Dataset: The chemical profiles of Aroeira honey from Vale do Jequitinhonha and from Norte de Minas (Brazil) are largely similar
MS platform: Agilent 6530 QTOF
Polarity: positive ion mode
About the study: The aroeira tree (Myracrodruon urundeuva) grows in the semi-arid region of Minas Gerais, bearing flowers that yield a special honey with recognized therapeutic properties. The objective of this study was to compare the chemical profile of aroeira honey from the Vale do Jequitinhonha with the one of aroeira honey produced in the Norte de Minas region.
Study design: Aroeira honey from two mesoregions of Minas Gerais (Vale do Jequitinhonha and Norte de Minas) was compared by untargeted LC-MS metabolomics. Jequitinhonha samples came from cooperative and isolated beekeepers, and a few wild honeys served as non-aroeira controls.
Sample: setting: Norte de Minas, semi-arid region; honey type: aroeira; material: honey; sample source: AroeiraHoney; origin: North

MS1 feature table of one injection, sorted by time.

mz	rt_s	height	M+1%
387.160	673	3.4e3	39
179.067	673	1.4e3	-
245.075	673	1.4e3	-
350.100	673	1.3e3	-
248.089	673	1.3e3	-
347.165	673	1.3e3	-
204.977	673	1.1e3	-
501.185	673	5.2e3	28
923.013	673	3.8e3	-
251.086	673	2.4e3	-
483.174	673	2.1e3	-
110.068	673	1.5e3	-
160.988	674	3.8e3	-
182.188	674	1.5e3	-
441.298	674	1.3e3	-
153.133	674	1.2e3	-
159.080	674	1.2e3	-
105.034	674	1.1e3	-
445.790	674	1.7e3	-
459.221	674	1.4e3	-
285.127	674	1.4e3	-
279.156	674	1.3e3	-
363.113	674	1.2e3	-
140.983	674	1.1e3	-
265.139	675	3.4e3	-
110.006	675	2.9e3	-
221.075	675	1.2e3	-
261.128	675	1.2e3	-
439.184	675	2.0e3	-
297.084	675	1.9e3	-
139.108	675	1.3e3	-
135.041	676	2.1e3	-
565.216	676	1.4e3	55
116.928	676	1.3e3	-
198.123	676	1.1e3	-
349.097	676	4.1e3	-
381.143	676	2.1e3	-
129.099	676	1.9e3	-
308.088	676	1.4e3	-
511.206	677	1.2e3	-
239.122	677	2.2e3	-
391.171	677	1.7e3	-
167.104	677	1.1e3	-
430.150	678	1.6e3	-
348.085	678	1.2e3	-
325.119	678	1.1e3	-
446.168	678	1.4e3	-
127.071	678	1.4e3	-
352.097	678	1.3e3	-
170.993	678	1.2e3	-
109.099	679	4.4e3	-
253.102	679	1.6e3	-
167.032	679	1.5e3	-
391.281	679	2.5e3	-
180.100	679	1.5e3	-
100.931	679	1.1e3	-
134.890	679	1.1e3	-
371.144	680	3.0e3	-
153.124	680	2.1e3	-
135.113	680	1.7e3	-
211.128	680	1.7e3	-
299.105	680	1.7e3	-
268.116	680	1.6e3	-
364.231	680	1.3e3	-
215.125	680	1.2e3	-
108.076	680	3.0e3	-
153.127	680	2.2e3	-
123.078	680	1.4e3	-
273.100	680	1.2e3	-
483.176	680	1.2e3	-
417.139	681	1.2e3	-
118.914	682	2.1e3	-
109.067	682	1.5e3	-
362.189	682	3.2e3	55
271.147	682	2.4e3	30
149.057	682	2.0e3	-
379.277	682	1.2e3	-
388.164	682	1.1e3	-
387.187	683	2.6e3	-
297.235	683	2.2e3	-
239.087	683	1.5e3	-
370.169	683	1.2e3	-
420.198	683	2.7e3	-
301.188	683	2.1e3	-
291.073	683	2.0e3	-
701.392	683	1.8e3	-
249.070	683	1.7e3	-
141.087	683	1.5e3	-
348.122	683	1.5e3	-
245.074	683	1.4e3	-
393.295	684	2.8e3	-
315.152	684	2.8e3	-
240.989	684	1.5e3	-
441.799	684	1.4e3	-
223.060	684	1.4e3	-
223.090	684	1.3e3	-
311.146	684	1.2e3	-
352.099	684	1.1e3	-
256.095	684	1.1e3	-
150.123	684	1.1e3	-
127.975	684	1.1e3	-
302.991	684	5.0e3	-
387.158	684	4.1e3	-
220.021	684	3.7e3	-
225.012	684	3.6e3	-
264.050	684	3.3e3	-
483.169	684	2.5e3	37
123.071	684	2.0e3	-
369.060	684	1.7e3	-
455.029	684	1.5e3	-
342.131	684	1.5e3	-
289.118	684	1.3e3	-
209.110	684	1.3e3	-
208.985	684	1.3e3	-
384.186	684	1.2e3	-
261.040	684	1.2e3	-
193.013	685	4.5e3	-
265.035	685	3.6e3	-
597.306	685	3.1e3	-
439.053	685	2.9e3	33
177.988	685	2.8e3	-
385.076	685	2.8e3	-
559.114	685	2.6e3	-
560.115	685	2.5e3	-
334.138	685	2.4e3	-
575.086	685	2.2e3	-
389.114	685	2.1e3	-
217.031	685	2.1e3	-
190.996	685	2.1e3	-
364.111	685	2.0e3	-
262.971	685	2.0e3	-
186.039	685	2.0e3	-
227.008	685	1.9e3	-
575.160	685	1.7e3	-
581.105	685	1.6e3	-
211.060	685	1.5e3	-
369.093	685	1.5e3	-
106.037	685	1.4e3	-
273.001	685	1.4e3	-
243.055	685	1.3e3	-
523.158	685	1.3e3	-
350.094	685	1.3e3	-
311.076	685	1.3e3	-
122.124	685	1.2e3	-
277.097	685	1.2e3	-
467.186	685	1.2e3	-
127.035	685	1.2e3	-
347.165	685	1.1e3	-
132.992	685	1.1e3	-
210.965	685	3.3e3	-
178.995	685	3.2e3	-
377.084	685	3.0e3	-
221.061	685	2.9e3	-
367.137	685	2.5e3	-
160.986	685	2.5e3	-
521.163	685	2.3e3	-
255.085	685	2.1e3	-
235.089	685	1.8e3	-
363.109	685	1.8e3	-
189.037	685	1.7e3	-
194.990	685	1.6e3	-
451.019	685	1.5e3	-
222.020	685	1.5e3	-
398.115	685	1.5e3	-
180.989	685	1.4e3	-
378.084	685	1.4e3	-
147.979	685	1.3e3	-
263.117	685	1.2e3	-
213.039	685	1.2e3	-
359.162	685	1.2e3	-
356.167	685	1.2e3	-
592.352	685	1.1e3	-
108.053	686	3.5e3	-
247.081	686	3.4e3	-
130.061	686	2.9e3	-
163.001	686	2.6e3	-
287.075	686	2.1e3	-
365.103	686	1.9e3	-
250.070	686	1.8e3	-
107.044	686	1.7e3	-
247.125	686	1.4e3	-
252.055	686	1.3e3	-
303.140	686	1.2e3	-
167.030	686	1.2e3	-
361.140	686	1.1e3	-
248.074	686	4.0e3	-
206.078	686	3.4e3	-
254.108	686	2.2e3	-
331.102	686	1.9e3	-
219.054	686	1.1e3	-
193.044	686	1.1e3	-
493.221	687	3.7e3	25
281.089	687	1.8e3	-
207.089	687	1.6e3	-
137.091	687	1.4e3	-
309.099	687	1.3e3	-
263.083	688	1.8e3	-
167.061	688	1.3e3	-
409.154	688	1.2e3	-
133.096	688	1.6e3	-
